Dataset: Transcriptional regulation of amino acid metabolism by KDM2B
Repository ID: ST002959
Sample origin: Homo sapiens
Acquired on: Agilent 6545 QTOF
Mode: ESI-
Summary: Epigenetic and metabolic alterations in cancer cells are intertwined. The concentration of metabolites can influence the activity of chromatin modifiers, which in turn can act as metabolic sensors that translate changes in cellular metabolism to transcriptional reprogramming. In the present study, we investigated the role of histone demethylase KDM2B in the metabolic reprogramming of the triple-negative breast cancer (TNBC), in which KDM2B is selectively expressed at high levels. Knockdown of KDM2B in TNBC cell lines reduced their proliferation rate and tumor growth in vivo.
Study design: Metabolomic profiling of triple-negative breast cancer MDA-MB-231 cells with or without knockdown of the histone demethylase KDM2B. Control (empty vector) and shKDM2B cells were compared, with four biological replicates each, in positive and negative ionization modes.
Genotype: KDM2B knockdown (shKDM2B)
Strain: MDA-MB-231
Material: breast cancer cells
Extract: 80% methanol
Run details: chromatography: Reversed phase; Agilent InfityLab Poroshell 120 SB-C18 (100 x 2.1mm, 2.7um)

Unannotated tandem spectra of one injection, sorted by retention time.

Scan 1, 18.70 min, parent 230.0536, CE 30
61.0290   2%,
70.0065   2%,
85.0125   2%,
86.0084   11%,
87.0051   4%,
99.9241   9%,
116.9945   2%,
166.9917   3%,
183.8029   2%,
185.9247   6%,
190.9915   2%,
210.9992   4%,
213.0402   3%,
230.0554   100%

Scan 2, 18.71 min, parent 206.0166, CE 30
131.0122   30%,
159.0083   100%,
160.0134   4%

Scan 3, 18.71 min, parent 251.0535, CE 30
105.0158   23%,
174.0243   10%,
175.0199   35%,
177.0239   10%,
182.9879   11%,
189.0363   12%,
190.9940   12%,
205.0187   19%,
208.0080   10%,
210.9992   14%,
218.0313   44%,
219.0267   53%,
230.9883   17%,
232.0474   56%,
233.0425   100%,
233.9908   11%,
237.0210   15%,
238.9215   34%

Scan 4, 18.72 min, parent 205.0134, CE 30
130.0166   12%,
131.0123   23%,
158.0108   41%,
159.0083   100%

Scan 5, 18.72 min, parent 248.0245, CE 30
87.0051   3%,
89.0042   3%,
103.0007   4%,
131.0123   5%,
156.0123   5%,
173.0270   19%,
174.0239   80%,
175.0190   49%,
184.0012   8%,
201.0210   22%,
202.0193   100%,
203.0142   63%,
217.0352   7%,
218.0302   20%,
219.0258   17%,
220.0292   11%,
221.0261   6%,
231.0515   4%

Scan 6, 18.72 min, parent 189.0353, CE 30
57.9969   56%,
58.9932   100%,
70.8830   15%,
100.9520   53%,
101.9508   51%,
104.0196   27%,
125.0004   10%,
140.9946   10%,
143.8643   10%,
144.0150   20%,
144.9423   16%,
145.9405   24%,
159.0065   11%,
169.0096   10%

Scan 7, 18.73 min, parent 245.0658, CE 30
86.0085   4%,
87.0051   5%,
100.0248   5%,
101.0209   4%,
102.8809   2%,
115.0202   2%,
121.1494   2%,
142.9245   5%,
172.0296   7%,
180.9876   38%,
199.0250   5%,
200.0259   14%,
204.9888   22%,
216.0385   5%,
217.0326   14%,
218.0309   26%,
224.9971   10%,
245.0665   100%

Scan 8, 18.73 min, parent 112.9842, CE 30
68.9943   100%,
70.6177   4%,
83.4630   2%,
89.6826   2%,
92.9947   3%,
97.7180   5%,
112.9848   5%

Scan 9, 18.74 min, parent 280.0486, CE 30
130.0166   49%,
131.0123   100%,
133.0163   8%,
145.0284   7%,
147.0319   7%,
148.0264   36%,
149.0236   51%,
155.0849   6%,
182.1199   6%,
217.0329   14%,
218.0305   69%,
219.0268   36%,
233.0435   33%,
235.0468   6%,
240.9917   7%,
244.0256   6%,
261.0396   8%,
262.0386   9%

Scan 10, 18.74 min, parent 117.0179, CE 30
67.8896   32%,
71.9535   59%,
73.0283   100%

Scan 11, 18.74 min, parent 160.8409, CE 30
57.0333   3%,
86.0085   6%,
87.0050   8%,
99.0443   4%,
104.0194   11%,
105.0159   25%,
116.9273   6%,
118.9647   6%,
120.9902   4%,
129.0198   3%,
130.0152   4%,
131.0123   7%,
131.9834   4%,
132.9799   23%,
142.9229   3%,
146.9592   6%,
158.9342   3%,
160.8403   100%

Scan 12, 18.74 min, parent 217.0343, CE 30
86.0084   7%,
87.0051   8%,
143.0348   4%,
144.0314   15%,
171.0304   14%,
172.0273   47%,
174.0417   1%,
199.0250   2%,
200.0195   3%,
217.0358   100%

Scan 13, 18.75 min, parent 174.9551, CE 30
118.9648   10%,
146.9609   100%,
160.9758   10%,
174.9554   12%

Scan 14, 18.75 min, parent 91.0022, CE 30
50.0471   42%,
50.7397   48%,
51.7056   42%,
57.7367   40%,
71.4622   100%,
75.9773   40%

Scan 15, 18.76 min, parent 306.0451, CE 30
130.0168   20%,
131.0123   29%,
145.0284   9%,
159.0426   3%,
173.0271   13%,
174.0243   91%,
175.0193   100%,
218.0310   4%,
243.0307   3%,
244.0259   12%,
245.0230   6%,
261.0399   7%,
262.0386   23%,
263.0360   8%,
266.9879   5%,
287.0395   27%,
288.0338   66%,
289.0328   26%

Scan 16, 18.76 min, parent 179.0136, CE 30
89.0042   3%,
90.9230   2%,
92.9947   5%,
102.0036   2%,
103.0007   7%,
106.0151   2%,
132.0119   42%,
133.0088   100%,
134.8734   3%,
134.9863   5%,
150.9523   12%,
179.0126   12%

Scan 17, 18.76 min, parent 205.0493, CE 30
130.0166   8%,
131.0123   22%,
158.0108   28%,
159.0083   100%

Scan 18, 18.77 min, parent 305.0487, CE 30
129.0198   4%,
130.0166   19%,
131.0123   18%,
144.0314   6%,
145.0282   13%,
159.0445   5%,
173.0267   38%,
174.0241   100%,
175.0191   47%,
243.0302   10%,
244.0292   11%,
258.0414   4%,
259.0386   6%,
261.0431   11%,
262.0387   14%,
286.0406   9%,
287.0391   51%,
288.0337   39%

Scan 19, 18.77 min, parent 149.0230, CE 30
52.4254   89%,
53.3845   80%,
56.8385   100%,
63.5665   74%,
86.9767   77%,
97.7171   75%

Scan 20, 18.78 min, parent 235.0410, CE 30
89.0036   25%,
102.0040   16%,
102.9998   91%,
104.0196   13%,
105.0158   8%,
131.0120   16%,
145.0284   8%,
150.9999   8%,
158.0107   17%,
159.0065   47%,
174.0227   15%,
175.0193   10%,
188.0395   47%,
189.0362   100%,
214.9942   8%,
217.0330   58%,
218.0312   88%,
235.0439   26%

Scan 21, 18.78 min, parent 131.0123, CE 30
51.7469   38%,
54.0711   41%,
55.2512   44%,
70.1841   46%,
71.3535   100%,
75.8531   46%,
131.0137   69%

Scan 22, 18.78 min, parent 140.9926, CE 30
50.7102   42%,
51.6520   41%,
63.7442   42%,
71.9147   100%,
80.9349   42%,
84.3635   41%,
106.6307   54%,
109.9643   48%,
110.2404   44%

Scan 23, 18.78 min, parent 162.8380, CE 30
61.0087   3%,
69.0731   2%,
88.0906   2%,
89.0035   18%,
92.9947   5%,
112.0205   2%,
116.0022   3%,
116.9993   7%,
118.9919   29%,
119.9954   2%,
130.0166   7%,
131.0122   12%,
142.9910   7%,
144.0314   7%,
145.0284   3%,
162.8380   100%

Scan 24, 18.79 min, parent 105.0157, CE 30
71.1589   100%,
95.7411   56%,
97.7217   86%

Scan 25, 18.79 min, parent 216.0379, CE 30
85.0125   3%,
86.0084   10%,
87.0047   5%,
129.0198   1%,
130.0166   2%,
131.0123   2%,
133.0090   1%,
143.0348   11%,
145.0284   2%,
170.0332   2%,
171.0303   35%,
171.9547   1%,
173.0464   1%,
174.0221   1%,
187.0430   1%,
198.0274   2%,
199.0243   6%,
216.0385   100%

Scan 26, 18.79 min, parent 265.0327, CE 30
87.0051   7%,
102.9998   21%,
112.9848   8%,
130.0167   25%,
131.0122   65%,
132.0208   14%,
133.0163   56%,
175.0193   16%,
204.9909   5%,
218.0320   65%,
219.0263   100%,
220.0326   13%,
221.0312   17%,
232.0474   6%,
233.0431   13%,
244.9830   6%,
246.0262   18%,
247.0251   15%

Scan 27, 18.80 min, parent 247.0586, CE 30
87.0051   6%,
101.0209   6%,
102.0036   5%,
115.0190   5%,
130.0154   9%,
131.0123   6%,
172.0296   5%,
173.0272   52%,
174.0223   75%,
184.0016   7%,
200.0247   4%,
201.0217   59%,
202.0173   100%,
217.0333   23%,
218.0311   38%,
219.0298   23%,
220.0298   13%,
247.0582   71%

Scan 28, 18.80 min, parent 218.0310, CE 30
86.0086   2%,
87.0050   6%,
143.0348   1%,
144.0314   8%,
145.0286   7%,
171.0302   2%,
172.0273   23%,
173.0224   24%,
174.0417   1%,
199.0223   1%,
200.0194   2%,
201.0159   1%,
218.0310   100%

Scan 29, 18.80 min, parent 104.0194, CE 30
72.1601   87%,
97.7199   100%

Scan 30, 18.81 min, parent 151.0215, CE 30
55.0674   3%,
104.0196   18%,
105.0158   100%,
106.9888   4%,
130.0166   19%,
131.0123   71%,
132.0108   5%,
151.0193   6%

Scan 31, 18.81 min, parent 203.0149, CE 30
129.0198   8%,
130.0166   19%,
157.0151   36%,
158.0107   100%,
160.0269   2%

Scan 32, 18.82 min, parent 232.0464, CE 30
72.0091   1%,
86.0086   2%,
87.0051   5%,
100.0248   2%,
101.0210   3%,
102.0036   2%,
102.9997   1%,
115.9193   1%,
116.9273   1%,
131.0123   1%,
143.9510   1%,
144.9225   1%,
145.0268   1%,
186.0474   1%,
187.0428   2%,
200.0194   1%,
214.0376   1%,
232.0474   100%

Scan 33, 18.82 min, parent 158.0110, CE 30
86.0085   2%,
102.9868   3%,
114.9875   5%,
116.9381   2%,
129.0197   10%,
130.0166   100%,
131.0122   94%,
148.0262   2%,
158.0107   23%

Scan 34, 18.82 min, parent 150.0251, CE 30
65.0186   3%,
104.0195   65%,
105.0157   100%,
106.9888   4%,
129.0198   4%,
130.0165   59%,
131.0121   65%,
150.0226   5%

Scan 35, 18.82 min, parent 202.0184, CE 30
113.9512   2%,
115.9310   2%,
116.9382   2%,
128.0234   2%,
129.0198   18%,
131.0123   2%,
156.0188   10%,
157.0152   100%,
157.9411   3%,
159.0312   2%,
173.0270   2%,
174.0243   2%

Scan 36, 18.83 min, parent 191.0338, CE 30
58.9931   16%,
87.9237   6%,
102.9471   100%,
103.9190   5%,
104.0196   2%,
105.0156   13%,
111.0075   4%,
129.0199   4%,
130.0165   11%,
131.0117   4%,
133.0105   5%,
145.0119   5%,
146.9371   33%,
170.9875   4%,
174.0243   2%

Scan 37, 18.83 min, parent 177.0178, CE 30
62.9874   5%,
75.0247   13%,
78.9574   7%,
87.0051   6%,
92.9947   52%,
103.0196   9%,
113.0008   65%,
130.0152   13%,
131.0138   53%,
132.0120   100%,
132.9887   10%,
141.8673   6%,
145.0284   8%,
146.9592   10%,
147.9630   15%,
148.9650   14%,
177.0164   25%

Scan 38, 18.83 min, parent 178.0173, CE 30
71.9912   6%,
75.0247   5%,
79.9597   3%,
92.9947   19%,
102.0046   5%,
103.0007   7%,
113.0004   13%,
131.0153   16%,
132.0119   100%,
133.0075   80%,
134.8748   6%,
134.9863   9%,
141.8673   3%,
145.0284   3%,
150.9541   9%,
159.8753   3%,
178.0177   7%

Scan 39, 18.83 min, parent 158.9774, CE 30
87.0051   2%,
102.9878   2%,
113.0019   2%,
114.9875   4%,
130.0166   43%,
131.0122   100%

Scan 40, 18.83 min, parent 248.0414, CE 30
89.0033   3%,
103.0006   6%,
130.0164   7%,
131.0124   10%,
156.0122   5%,
173.0269   14%,
174.0242   82%,
175.0192   58%,
184.0010   7%,
201.0215   13%,
202.0196   100%,
203.0147   72%,
217.0359   11%,
218.0309   45%,
219.0260   24%,
220.0289   16%,
221.0260   10%,
231.0515   3%

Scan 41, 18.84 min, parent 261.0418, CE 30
129.0198   27%,
130.0166   100%,
131.0123   63%,
216.0385   3%,
217.0356   16%,
218.0308   26%,
219.0264   4%,
242.0347   2%,
243.0304   10%,
244.0288   9%,
261.0434   9%

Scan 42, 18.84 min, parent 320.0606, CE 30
130.0165   34%,
131.0124   43%,
144.0314   12%,
145.0284   15%,
173.0269   13%,
174.0240   96%,
175.0191   100%,
188.0390   62%,
189.0362   60%,
244.0256   15%,
245.0230   14%,
276.0549   24%,
287.0395   14%,
288.0343   47%,
289.0333   18%,
301.0560   37%,
302.0495   88%,
303.0478   35%

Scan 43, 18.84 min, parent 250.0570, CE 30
102.9997   7%,
104.0196   5%,
105.0158   8%,
131.0122   14%,
157.0096   6%,
174.0243   9%,
175.0192   82%,
176.0273   6%,
188.0394   7%,
203.0147   100%,
204.0200   6%,
217.0329   6%,
218.0304   28%,
219.0264   55%,
221.0266   12%,
231.0515   5%,
232.0475   34%,
233.0419   16%

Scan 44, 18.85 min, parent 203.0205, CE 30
129.0197   7%,
130.0166   21%,
157.0152   32%,
158.0108   100%,
160.0271   2%

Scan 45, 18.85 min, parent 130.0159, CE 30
53.2147   26%,
55.1012   28%,
62.0984   28%,
70.8728   100%,
87.0436   26%,
97.7199   65%,
130.0166   59%

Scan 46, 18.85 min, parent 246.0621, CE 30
86.0085   5%,
87.0051   7%,
101.0209   7%,
115.0190   8%,
129.0198   5%,
130.0152   6%,
155.0153   4%,
172.0296   10%,
173.0272   35%,
180.9876   8%,
200.0255   14%,
201.0218   56%,
204.9881   4%,
216.0397   13%,
217.0327   29%,
218.0306   30%,
219.0288   17%,
246.0631   100%

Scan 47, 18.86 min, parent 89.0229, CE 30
60.9915   12%,
65.9728   11%,
72.9727   10%,
89.0232   100%

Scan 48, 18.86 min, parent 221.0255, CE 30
58.9931   4%,
89.0036   18%,
92.9938   6%,
113.0008   5%,
130.0166   5%,
131.0124   17%,
144.0314   3%,
145.0286   12%,
154.9915   2%,
173.0226   3%,
174.0239   35%,
175.0190   100%,
176.0177   14%,
185.8742   6%,
191.0138   6%,
203.0148   4%,
221.0244   26%

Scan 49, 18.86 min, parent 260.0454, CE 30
128.0235   5%,
129.0198   59%,
130.0166   100%,
131.0122   26%,
216.0384   9%,
217.0358   27%,
218.0310   10%,
242.0349   8%,
243.0307   13%,
260.0464   8%

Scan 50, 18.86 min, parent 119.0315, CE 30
51.1397   52%,
52.6758   48%,
57.8659   53%,
70.6448   51%,
71.5041   100%,
71.6373   49%,
80.6003   50%,
92.1650   52%,
97.7189   64%

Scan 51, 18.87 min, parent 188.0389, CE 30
57.9968   37%,
58.9931   17%,
80.0615   13%,
86.0024   15%,
99.9243   19%,
100.9519   100%,
115.9193   25%,
131.0137   17%,
133.0585   16%,
141.8673   29%,
144.9423   32%

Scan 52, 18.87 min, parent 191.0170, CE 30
58.9931   16%,
87.9236   5%,
102.9471   100%,
103.9189   5%,
104.0196   3%,
105.0158   14%,
111.0075   5%,
115.0003   2%,
129.0196   4%,
130.0164   13%,
131.0121   5%,
133.0118   4%,
145.0116   5%,
146.9371   36%,
170.9878   3%,
191.0165   6%

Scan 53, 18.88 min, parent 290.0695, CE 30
129.0198   14%,
130.0167   62%,
131.0122   64%,
143.0348   8%,
144.0314   81%,
145.0284   100%,
158.0485   8%,
159.0447   12%,
186.9970   6%,
217.0329   10%,
232.0441   4%,
244.0290   20%,
245.0267   13%,
246.0634   26%,
247.0583   9%,
257.0496   5%,
258.0414   8%,
290.0708   6%

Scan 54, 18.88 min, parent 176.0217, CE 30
92.9946   7%,
113.0007   7%,
118.9648   15%,
130.0166   3%,
131.0140   7%,
146.9593   100%,
147.9632   6%,
160.9757   8%,
176.0206   4%

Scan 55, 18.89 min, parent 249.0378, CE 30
102.9997   4%,
117.0161   3%,
130.0152   4%,
131.0123   14%,
156.0123   3%,
157.0096   4%,
164.9957   3%,
174.0244   29%,
175.0193   80%,
202.0197   35%,
203.0147   100%,
217.0359   5%,
218.0310   30%,
219.0268   44%,
220.0295   5%,
221.0264   15%,
231.0516   6%,
232.0475   7%

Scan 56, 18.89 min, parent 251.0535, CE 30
75.9535   10%,
92.9836   11%,
105.0158   29%,
130.0152   16%,
147.0049   14%,
175.0193   35%,
189.0363   11%,
190.9915   11%,
204.0200   15%,
218.0310   35%,
219.0268   63%,
220.0326   11%,
232.0470   70%,
233.0436   100%,
233.9908   14%,
237.0210   12%,
238.9222   24%

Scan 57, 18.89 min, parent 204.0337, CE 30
129.0199   4%,
130.0166   21%,
131.0123   23%,
157.0152   13%,
158.0108   100%,
159.0083   97%,
174.0242   2%

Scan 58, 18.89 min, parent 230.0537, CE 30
72.9751   3%,
85.0125   6%,
86.0085   11%,
87.0051   5%,
99.0284   4%,
99.9243   12%,
101.0209   5%,
166.9917   6%,
185.0024   3%,
185.8742   12%,
199.0223   4%,
210.9992   4%,
230.0554   100%

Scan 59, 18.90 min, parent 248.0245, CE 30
103.0009   8%,
117.0161   3%,
130.0166   11%,
131.0122   16%,
156.0123   5%,
173.0269   19%,
174.0240   83%,
175.0192   50%,
184.0016   4%,
201.0217   19%,
202.0195   100%,
203.0146   68%,
217.0357   19%,
218.0308   60%,
219.0266   39%,
220.0293   16%,
221.0264   10%,
231.0515   5%

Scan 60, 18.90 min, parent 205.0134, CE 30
130.0167   10%,
131.0123   22%,
158.0108   37%,
159.0083   100%
